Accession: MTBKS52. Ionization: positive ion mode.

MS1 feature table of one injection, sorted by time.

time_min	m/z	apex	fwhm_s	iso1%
16.77	675.655	2.9e1	5	-
16.77	587.514	2.6e1	4	-
16.77	708.495	2.1e1	4	-
16.77	355.279	2.1e1	8	-
16.77	480.453	1.6e1	8	-
16.77	518.484	1.5e1	6	-
16.77	719.533	1.3e1	3	-
16.77	384.345	1.2e1	5	-
16.78	510.496	3.6e1	19	-
16.78	663.456	3.5e1	5	-
16.78	601.526	2.6e1	6	-
16.78	443.325	2.3e1	5	-
16.78	718.699	2.3e1	7	-
16.78	629.577	1.8e1	5	-
16.78	530.443	1.3e1	5	-
16.79	550.517	5.0e1	8	-
16.79	548.507	4.3e1	10	-
16.79	182.191	3.0e1	4	-
16.79	595.584	3.0e1	4	-
16.79	692.687	2.9e1	12	-
16.79	678.685	2.3e1	3	-
16.79	327.255	2.1e1	4	-
16.79	504.443	1.3e1	5	-
16.79	535.489	2.7e1	14	-
16.79	570.466	2.7e1	4	-
16.79	410.351	1.3e1	8	-
16.80	562.522	4.6e1	3	-
16.80	401.288	4.5e1	7	-
16.80	609.619	2.9e1	5	-
16.80	702.673	2.5e1	5	-
16.80	570.593	2.2e1	3	-
16.80	171.145	1.2e1	4	-
16.81	536.507	4.7e1	12	-
16.81	593.566	3.2e1	10	-
16.81	658.625	2.8e1	8	-
16.81	489.345	2.5e1	4	-
16.81	506.458	2.5e1	8	-
16.81	661.624	2.3e1	5	-
16.82	644.601	4.8e1	8	-
16.82	686.642	3.5e1	7	-
16.82	537.513	3.0e1	13	-
16.82	565.546	2.9e1	4	-
16.82	250.178	1.8e1	5	-
16.82	734.740	1.2e1	3	-
16.83	676.659	3.4e1	13	-
16.83	313.228	3.4e1	4	-
16.83	547.498	2.1e1	7	-
16.83	575.412	2.1e1	4	-
16.83	657.562	2.0e1	5	-
16.83	685.449	1.8e1	4	-
16.84	429.318	3.0e1	6	-
16.84	525.504	1.9e1	10	-
16.84	519.459	1.9e1	6	-
16.84	648.624	4.9e1	5	-
16.84	521.470	2.9e1	7	-
16.84	549.512	2.4e1	4	-
16.84	567.551	2.2e1	6	-
16.85	632.600	5.3e1	3	-
16.85	550.176	3.3e1	4	-
16.85	763.510	2.1e1	5	-
16.85	528.407	1.6e1	5	-
16.85	706.724	1.5e1	3	-
16.86	664.666	3.9e1	12	-
16.86	385.288	3.6e1	11	-
16.86	605.578	3.3e1	5	-
16.86	415.285	2.9e1	5	-
16.86	586.506	2.7e1	7	-
16.86	480.440	2.1e1	5	-
16.86	653.665	1.5e1	4	-
16.86	215.122	1.1e1	4	-
16.87	636.634	5.0e1	6	-
16.87	672.644	3.5e1	3	-
16.87	555.452	2.3e1	6	-
16.87	542.553	2.2e1	9	-
16.88	646.617	4.8e1	7	-
16.88	650.649	4.8e1	14	-
16.88	357.262	4.7e1	6	-
16.88	414.271	4.2e1	4	-
16.88	540.542	4.1e1	8	-
16.88	551.534	2.7e1	4	-
16.88	553.545	2.5e1	6	-
16.88	533.473	2.3e1	10	-
16.88	619.427	2.0e1	6	-
16.88	507.450	1.8e1	4	-
16.88	490.418	1.7e1	3	-
16.88	512.391	1.3e1	4	-
16.89	648.639	5.0e1	4	-
16.89	644.606	3.2e1	8	-
16.89	631.583	2.6e1	4	-
16.89	688.662	2.5e1	6	-
16.89	626.557	2.1e1	5	-
16.89	143.959	1.1e1	3	-
16.90	526.519	3.8e1	8	-
16.90	532.478	2.3e1	7	-
16.90	511.505	2.2e1	3	-
16.90	661.645	2.1e1	5	-
16.90	588.546	3.8e1	5	-
16.90	217.102	3.1e1	13	-
16.90	690.681	2.1e1	3	-
16.90	556.572	2.1e1	6	-
16.90	493.452	1.5e1	4	-
16.90	102.092	1.5e1	6	-
16.90	751.533	1.4e1	5	-
16.90	484.474	1.4e1	6	-
16.90	379.304	8.0e0	5	-
16.91	406.330	3.9e1	4	-
16.91	313.230	3.9e1	4	-
16.91	644.584	3.8e1	7	-
16.91	637.638	2.8e1	4	-
16.91	512.511	2.8e1	4	-
16.91	535.493	2.8e1	6	-
16.91	482.460	1.6e1	5	-
16.91	567.450	9.2e0	5	-
16.92	622.611	5.3e1	5	-
16.92	357.255	4.8e1	5	-
16.92	385.281	3.8e1	5	-
16.92	534.480	3.6e1	4	-
16.92	674.639	3.6e1	4	-
16.92	102.127	3.2e1	14	-
16.92	487.368	2.6e1	5	-
16.92	561.518	2.5e1	6	-
16.93	616.561	4.4e1	3	-
16.93	607.589	3.8e1	5	-
16.93	102.129	2.8e1	6	-
16.93	627.533	1.6e1	3	-
16.94	619.584	3.9e1	5	-
16.94	605.568	2.9e1	3	-
16.95	582.591	4.9e1	7	-
16.95	614.542	3.1e1	4	-
16.95	546.486	2.9e1	8	-
16.95	691.673	1.5e1	5	-
16.95	415.291	2.4e1	8	-
16.95	523.484	2.3e1	13	-
16.95	684.618	2.0e1	5	-
16.95	527.526	1.4e1	3	-
16.95	259.150	9.1e0	6	-
16.96	702.681	3.1e1	10	-
16.96	327.250	1.8e1	4	-
16.96	585.503	1.5e1	3	-
16.96	759.216	1.5e1	6	-
16.97	414.264	2.6e1	4	-
16.97	670.611	2.5e1	6	-
16.97	609.617	2.5e1	4	-
16.97	677.490	1.7e1	3	-
16.97	541.557	1.4e1	5	-
16.98	690.689	3.0e1	4	-
16.98	537.512	2.3e1	4	-
16.98	584.483	1.5e1	6	-
16.99	392.287	2.6e1	7	-
16.99	642.569	2.4e1	3	-
17.00	146.984	3.3e1	6	-
17.00	498.386	1.0e1	5	-
17.01	443.321	2.6e1	4	-
17.01	577.386	2.0e1	5	-
17.01	602.561	4.0e1	7	-
17.01	557.473	2.3e1	5	-
17.01	556.565	2.2e1	5	-
17.02	652.656	4.0e1	3	-
17.02	593.571	3.6e1	2	-
17.02	521.476	2.9e1	9	-
17.02	643.594	2.7e1	13	-
17.02	558.481	2.6e1	9	-
17.02	587.530	2.4e1	5	-
17.02	528.540	1.3e1	3	-
17.03	508.474	4.2e1	3	-
17.03	954.618	3.3e1	7	-
17.03	560.502	3.0e1	6	-
17.03	103.955	2.8e1	11	-
17.03	961.564	2.2e1	5	-
17.03	712.673	1.8e1	6	-
17.03	497.382	1.0e1	3	-
17.04	445.312	4.1e1	11	-
17.04	498.484	3.5e1	10	-
17.04	682.618	3.2e1	4	-
17.04	617.575	2.5e1	8	-
17.04	559.482	2.4e1	4	-
17.05	630.585	5.1e1	8	-
17.05	357.257	5.0e1	7	-
17.05	579.563	4.2e1	12	-
17.05	534.490	4.1e1	20	-
17.05	656.590	3.0e1	5	-
17.05	719.532	1.7e1	8	-
17.05	673.644	1.7e1	4	-
17.05	464.406	1.1e1	8	-
17.06	660.640	5.3e1	5	-
17.06	554.556	5.1e1	13	-
17.06	182.191	5.1e1	13	-
17.06	623.624	4.9e1	7	-
17.06	602.550	4.7e1	15	-
17.06	565.538	3.7e1	9	-
17.06	549.502	3.1e1	4	-
17.06	689.654	2.9e1	6	-
17.06	393.298	2.7e1	5	-
17.06	607.588	5.0e1	5	-
17.06	644.602	4.9e1	4	-
17.06	664.671	4.4e1	3	-
17.06	391.289	3.8e1	9	-
17.06	497.481	3.0e1	5	-
17.06	494.463	2.4e1	6	-
17.06	758.740	1.2e1	3	-
